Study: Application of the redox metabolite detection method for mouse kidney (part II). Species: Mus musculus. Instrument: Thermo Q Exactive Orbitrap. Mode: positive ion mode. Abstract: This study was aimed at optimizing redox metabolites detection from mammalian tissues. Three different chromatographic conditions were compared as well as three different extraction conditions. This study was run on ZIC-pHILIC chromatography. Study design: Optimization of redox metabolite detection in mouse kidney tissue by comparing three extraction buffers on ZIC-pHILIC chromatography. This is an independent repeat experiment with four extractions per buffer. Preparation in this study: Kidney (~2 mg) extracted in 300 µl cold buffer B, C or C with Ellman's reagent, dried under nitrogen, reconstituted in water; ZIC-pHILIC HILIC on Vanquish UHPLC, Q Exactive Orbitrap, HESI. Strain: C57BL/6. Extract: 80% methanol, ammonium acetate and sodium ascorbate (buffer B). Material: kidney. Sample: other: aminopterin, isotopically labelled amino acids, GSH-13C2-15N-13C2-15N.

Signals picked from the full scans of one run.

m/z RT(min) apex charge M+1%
518.322 2.15 2.8e6 1 30
204.105 2.15 2.2e6 - -
252.078 2.15 1.5e6 - -
372.310 2.17 8.7e6 1 24
220.088 2.17 3.6e6 - -
238.099 2.20 1.4e9 1 14
239.097 2.20 6.5e6 - -
235.090 2.20 2.0e6 - -
241.093 2.20 1.6e6 - -
371.327 2.20 1.4e6 - -
396.310 2.22 2.5e6 1 21
499.348 2.22 1.7e6 - -
115.054 2.22 1.3e6 - -
239.089 2.22 1.3e6 - -
125.015 2.25 1.8e7 1 8
238.119 2.25 1.9e6 - -
237.999 2.25 1.8e6 - -
370.295 2.27 3.3e6 1 26
181.059 2.27 2.4e6 - -
368.279 2.27 1.6e6 - -
207.057 2.29 2.6e7 1 13
179.062 2.29 7.8e6 - -
344.279 2.29 3.1e6 1 20
342.263 2.29 1.2e6 - -
224.083 2.32 3.1e8 1 13
343.295 2.32 4.5e6 1 28
222.068 2.32 1.9e6 - -
416.337 2.32 1.2e6 1 35
225.081 2.32 1.2e6 - -
135.101 2.37 5.1e6 - -
251.084 2.37 3.1e6 1 12
230.066 2.37 2.0e6 - -
254.094 2.39 3.4e7 1 15
253.100 2.39 8.6e6 1 8
188.074 2.39 6.3e6 - -
218.066 2.39 2.0e6 - -
218.138 2.39 1.8e6 - -
218.084 2.39 1.7e6 - -
281.134 2.39 1.2e6 - -
316.248 2.42 4.6e6 1 22
230.138 2.42 3.2e6 - -
174.112 2.42 2.7e6 - -
204.069 2.42 1.4e6 - -
416.110 2.44 5.9e7 1 21
430.126 2.44 1.5e7 1 22
461.168 2.44 4.5e6 1 26
223.052 2.44 4.5e6 1 14
400.152 2.44 3.0e6 1 20
226.143 2.44 2.4e6 - -
438.092 2.44 1.7e6 - -
314.232 2.44 1.6e6 - -
639.187 2.44 1.5e6 - -
176.074 2.44 1.4e6 - -
181.079 2.44 1.3e6 - -
461.132 2.44 1.3e6 - -
414.131 2.47 3.2e7 1 22
288.216 2.47 6.4e6 1 15
192.159 2.47 2.6e6 - -
216.123 2.47 2.2e6 - -
206.081 2.47 2.2e6 - -
172.097 2.47 2.2e6 - -
239.148 2.47 1.7e6 - -
131.049 2.47 1.7e6 - -
231.170 2.47 1.6e6 - -
356.109 2.47 1.5e6 - -
285.063 2.49 2.5e6 1 13
416.147 2.49 2.4e6 1 17
287.232 2.49 1.5e6 - -
203.055 2.49 1.3e6 - -
74.096 2.51 1.7e7 - -
254.057 2.54 2.2e6 1 14
226.099 2.54 1.4e6 1 13
386.136 2.54 1.4e6 1 26
240.078 2.56 8.9e7 1 13
242.094 2.56 1.8e6 - -
237.105 2.59 1.4e7 - -
195.123 2.59 8.3e6 1 9
195.057 2.59 1.9e6 1 15
221.110 2.61 4.2e8 1 12
222.109 2.64 2.6e6 - -
163.086 2.64 2.4e6 1 11
252.078 2.66 1.2e6 - -
224.077 2.71 1.3e6 - -
252.107 2.74 2.2e6 1 9
238.063 2.76 8.5e6 1 13
162.058 2.76 2.0e6 1 9
194.081 2.76 1.5e6 1 16
151.096 2.78 5.9e6 - -
127.050 2.83 1.2e6 - -
168.123 2.86 3.3e6 1 8
151.096 2.88 8.4e6 1 6
256.073 2.88 1.5e6 1 17
430.126 2.91 8.7e6 1 19
402.112 2.91 8.4e6 1 20
401.119 2.91 5.2e6 - -
400.116 2.98 2.6e7 - -
260.185 2.98 6.8e6 - -
316.212 3.01 5.9e6 1 19
180.065 3.01 1.5e6 1 16
366.212 3.06 1.2e6 1 18
124.059 3.08 4.2e6 - -
74.096 3.10 1.4e7 - -
130.086 3.18 2.2e6 - -
124.052 3.18 1.6e6 - -
205.064 3.20 2.1e6 1 9
123.055 3.23 2.2e8 1 7
148.043 3.23 2.0e7 1 5
153.066 3.30 9.3e6 1 8
192.086 3.33 2.4e6 1 8
226.143 3.33 2.3e6 1 17
233.092 3.33 1.2e6 - -
250.093 3.40 1.2e7 1 11
188.092 3.40 1.3e6 1 9
246.170 3.43 7.0e6 1 13
427.117 3.43 6.4e6 1 18
269.095 3.43 1.3e6 1 14
74.096 3.50 1.1e7 - -
354.156 3.57 1.9e6 1 14
271.074 3.57 1.2e6 1 11
413.138 3.60 4.2e6 1 17
300.091 3.60 1.5e6 - -
239.175 3.60 1.4e6 1 15
185.092 3.67 1.3e7 1 8
169.061 3.75 1.1e6 1 8
113.071 3.77 5.2e6 1 6
297.144 3.80 1.4e6 1 17
232.154 3.89 4.3e7 1 12
212.103 3.92 1.5e6 1 11
150.112 3.94 3.4e6 - -
172.097 4.02 4.2e6 1 9
134.027 4.04 1.7e7 - -
190.107 4.04 2.2e6 1 10
123.055 4.04 2.1e6 - -
191.048 4.07 2.6e7 1 7
268.103 4.17 7.5e7 1 10
217.118 4.17 3.2e6 1 10
134.027 4.19 2.4e7 1 5
88.021 4.19 2.4e6 1 3
144.982 4.22 1.3e6 1 6
220.118 4.26 2.0e7 1 10
171.076 4.26 1.7e6 - -
257.113 4.31 2.1e6 1 13
220.027 4.39 1.5e6 - -
74.096 4.41 8.1e6 - -
139.050 4.41 2.4e6 1 7
136.062 4.49 2.3e7 1 6
176.092 4.49 2.2e6 1 8
245.059 4.56 1.1e6 - -
217.082 4.61 1.5e6 1 10
188.037 4.66 4.7e6 - -
206.048 4.66 3.9e6 1 8
227.125 4.71 2.1e6 1 10
114.066 4.74 3.2e7 1 4
218.138 4.74 3.0e7 1 10
416.110 4.74 4.6e6 1 19
141.066 4.74 3.6e6 - -
166.072 4.74 2.1e6 1 9
166.086 4.83 3.9e7 - -
158.117 4.83 1.8e7 - -
141.066 4.83 3.9e6 1 8
113.034 4.86 2.3e6 - -
245.076 4.86 1.3e6 1 11
166.086 4.91 4.1e7 1 10
120.081 4.91 1.2e7 1 9
413.138 4.91 6.1e6 1 19
176.113 4.91 4.7e6 - -
267.058 4.91 1.2e6 1 11
158.117 4.98 2.4e7 1 9
144.982 4.98 1.3e6 - -
159.028 5.01 5.7e6 - -
302.124 5.03 1.7e6 1 18
74.096 5.06 6.7e6 - -
276.180 5.06 1.6e6 1 13
229.154 5.06 1.6e6 - -
360.201 5.08 2.0e6 1 19
159.028 5.13 8.8e6 - -
182.104 5.18 1.5e7 1 8
201.052 5.18 2.5e6 1 6
429.133 5.18 1.6e6 1 16
137.046 5.20 2.1e8 1 6
138.043 5.20 3.1e6 1 5
273.084 5.20 1.7e6 1 13
362.086 5.20 1.2e6 1 13
144.102 5.33 1.9e7 - -
159.028 5.33 1.8e7 - -
121.072 5.33 2.6e6 - -
311.040 5.33 1.2e6 1 9
295.066 5.35 1.3e7 1 10
175.002 5.35 7.3e6 1 6
688.156 5.38 1.6e6 1 25
159.028 5.42 2.1e7 1 5
268.140 5.45 2.3e6 1 12
401.251 5.45 1.3e6 1 21
271.140 5.47 2.5e6 1 13
263.168 5.47 1.8e6 - -
121.072 5.52 4.3e6 1 2
262.165 5.55 1.5e7 - -
217.068 5.55 3.8e6 - -
144.102 5.57 6.3e7 1 7
132.102 5.57 3.2e7 1 6
86.096 5.57 5.1e6 1 5
130.050 5.57 3.7e6 - -
419.133 5.57 1.3e6 1 15
321.042 5.57 1.1e6 1 7
74.096 5.60 7.4e6 - -
116.071 5.60 2.1e6 - -
162.076 5.62 8.5e7 - -
145.049 5.62 2.7e6 - -
139.119 5.62 2.3e6 - -
212.113 5.62 2.1e6 1 10
219.170 5.65 1.8e6 1 9
407.185 5.67 2.6e6 1 18
184.058 5.67 2.2e6 1 8
76.076 5.67 2.0e6 - -
116.071 5.72 5.5e6 - -
162.076 5.77 1.7e8 1 7
130.050 5.77 1.4e7 1 6
145.049 5.77 4.9e6 1 7
76.076 5.77 3.4e6 1 6
198.087 5.77 2.5e6 1 11
84.044 5.77 1.9e6 - -
291.069 5.79 2.1e7 1 11
307.043 5.79 1.2e7 1 12
116.071 5.79 6.3e6 1 7
430.157 5.84 6.4e6 1 19
186.112 5.84 1.2e6 - -
202.119 5.87 1.7e6 - -
130.086 5.87 1.4e6 - -
127.073 5.87 1.4e6 - -
85.028 5.87 1.3e6 - -
204.123 5.89 4.2e8 1 10
137.046 5.89 1.1e8 1 5
118.080 5.89 3.3e6 - -
138.043 5.89 1.7e6 - -
269.088 5.92 6.2e7 1 10
314.145 5.92 8.7e6 1 13
193.155 5.92 5.2e6 1 9
537.169 5.92 2.4e6 1 23
559.151 5.94 9.6e6 1 27
575.125 5.94 2.9e6 1 27
204.134 5.94 2.8e6 - -
359.103 5.97 4.5e6 - -
321.202 5.99 6.5e6 1 17
118.081 6.01 8.6e6 1 5
118.078 6.01 1.5e6 - -
118.096 6.01 1.3e6 - -
118.092 6.04 4.5e6 1 9
118.098 6.04 1.7e6 - -
118.077 6.04 1.3e6 - -
118.120 6.06 3.1e6 - -
118.094 6.06 1.8e6 - -
235.165 6.09 5.6e7 1 11
257.147 6.09 3.8e6 - -
118.086 6.11 1.5e9 1 0
119.089 6.11 8.2e7 1 8
150.058 6.16 1.6e7 1 5
118.082 6.16 1.2e7 - -
118.121 6.16 3.2e6 - -
133.032 6.19 2.0e6 - -
118.051 6.21 2.1e6 - -
205.097 6.24 8.8e6 1 12
156.072 6.24 1.8e6 - -
189.087 6.26 5.1e6 - -
188.070 6.26 4.4e6 1 15
179.048 6.26 2.7e6 - -
248.149 6.31 4.1e7 1 13
393.169 6.33 2.4e6 1 17
139.050 6.33 2.0e6 - -
74.096 6.36 6.1e6 - -
144.982 6.38 1.4e6 1 7
339.058 6.38 1.2e6 1 13
138.055 6.51 4.4e7 1 7
187.037 6.53 5.2e6 1 4
130.159 6.56 1.5e7 1 8
157.061 6.56 4.8e6 1 7
113.000 6.56 2.4e6 - -
222.097 6.56 1.8e6 1 10
209.018 6.56 1.2e6 1 5
112.050 6.56 1.2e6 - -
204.087 6.58 3.6e6 1 8
244.092 6.58 2.7e6 1 10
144.982 6.63 1.3e6 - -
244.079 6.66 2.3e6 - -
261.144 6.73 1.7e6 1 11
74.096 6.78 5.9e6 - -
155.010 6.80 2.8e6 - -
282.119 6.83 1.5e6 1 11
170.092 6.85 5.8e7 - -
127.050 6.88 1.7e6 1 6
148.097 6.88 1.3e6 1 8
104.071 6.90 5.1e6 1 4
155.010 6.90 3.8e6 1 3
155.010 6.98 3.5e6 1 4
144.982 6.98 1.2e6 - -
170.092 7.05 1.1e8 1 8
304.175 7.05 1.0e7 1 15
124.087 7.05 4.8e6 1 6
130.086 7.05 4.7e6 1 6
166.072 7.05 2.8e6 - -
395.097 7.05 1.3e6 1 13
171.090 7.05 1.2e6 1 7
72.081 7.08 1.9e6 1 6
74.096 7.20 5.3e6 - -
244.094 7.23 7.7e6 1 7
786.164 7.23 6.4e6 1 33
284.098 7.23 4.5e6 1 11
306.080 7.23 1.5e6 1 11
152.057 7.25 1.5e6 1 7
74.096 7.32 5.9e6 - -
394.164 7.35 2.5e6 1 18
192.123 7.40 1.6e6 1 10
122.084 7.42 8.4e6 - -
133.061 7.42 2.6e6 - -
70.065 7.42 1.3e6 1 7
116.071 7.45 6.2e7 1 6
115.050 7.45 1.7e6 - -
170.092 7.50 2.6e7 - -
182.081 7.50 1.5e7 1 10
160.097 7.50 3.5e6 1 9
163.053 7.50 2.3e6 1 6
192.108 7.50 1.9e6 - -
136.076 7.50 1.5e6 1 9
198.089 7.50 1.4e6 1 7
189.123 7.55 3.4e6 1 10
174.033 7.60 1.3e6 - -
275.160 7.67 1.5e6 1 14
146.081 7.70 4.4e6 - -
255.134 7.70 1.5e6 1 13
143.081 7.72 1.1e7 1 7
160.133 7.77 8.0e6 - -
74.096 7.77 5.8e6 - -
161.092 7.77 4.3e6 - -
146.117 7.79 2.2e6 - -
290.159 7.82 8.8e6 1 14
304.139 7.82 8.0e6 1 14
371.113 7.82 3.4e6 - -
229.154 7.82 1.5e6 1 16
162.123 7.87 1.8e6 - -
162.101 7.92 1.9e6 - -
163.109 7.94 3.9e6 - -
162.112 7.97 1.3e9 1 8
89.035 7.97 1.5e6 - -
289.139 7.99 1.2e6 - -
160.133 8.02 1.5e8 1 8
146.117 8.02 2.8e7 1 7
162.107 8.02 8.5e6 - -
162.169 8.02 1.7e6 - -
198.089 8.02 1.6e6 - -
385.129 8.04 1.4e7 1 15
129.066 8.04 3.7e6 1 5
122.027 8.04 3.5e6 - -
166.053 8.04 1.8e6 - -
162.058 8.04 1.5e6 - -
175.108 8.06 1.6e7 1 7
144.102 8.06 1.6e6 - -
247.128 8.06 1.5e6 - -
261.144 8.09 1.8e6 1 13
343.161 8.09 1.5e6 1 16
197.089 8.09 1.4e6 1 7
129.066 8.11 3.4e6 1 6
247.057 8.14 4.1e6 1 7
122.027 8.14 3.7e6 - -
365.174 8.14 3.0e6 1 17
118.086 8.14 2.8e6 - -
74.096 8.19 6.0e6 - -
259.092 8.19 4.9e6 1 11
314.182 8.21 4.0e6 1 14
104.071 8.21 2.1e6 - -
574.095 8.24 3.6e6 1 21
276.144 8.26 1.5e7 1 13
118.086 8.36 1.2e7 1 6
205.068 8.38 1.3e7 1 6
262.128 8.38 5.6e6 1 10
248.113 8.48 3.6e6 1 10
406.132 8.48 1.3e6 1 16
241.129 8.53 1.7e7 1 11
200.103 8.56 3.0e6 1 10
176.128 8.56 2.0e6 1 9
174.087 8.56 1.9e6 1 8
234.077 8.58 2.2e6 1 9
263.073 8.58 1.5e6 1 9
286.139 8.61 5.5e6 1 13
203.052 8.63 2.5e7 1 6
383.116 8.63 8.9e6 1 12
205.118 8.63 3.1e6 1 10
219.026 8.63 2.8e6 1 6
217.068 8.63 1.4e6 1 9
191.102 8.66 7.1e6 1 7
212.095 8.66 5.2e6 1 16
120.065 8.68 1.3e7 1 5
351.158 8.68 4.9e6 1 15
178.059 8.68 2.9e6 1 7
391.101 8.68 2.6e6 1 14
441.164 8.68 2.0e6 1 25
307.026 8.68 1.6e6 1 6
229.118 8.68 1.5e6 1 11
156.077 8.73 9.6e7 1 7
165.088 8.73 5.9e6 - -
198.097 8.73 4.5e6 - -
180.086 8.73 1.4e6 1 8
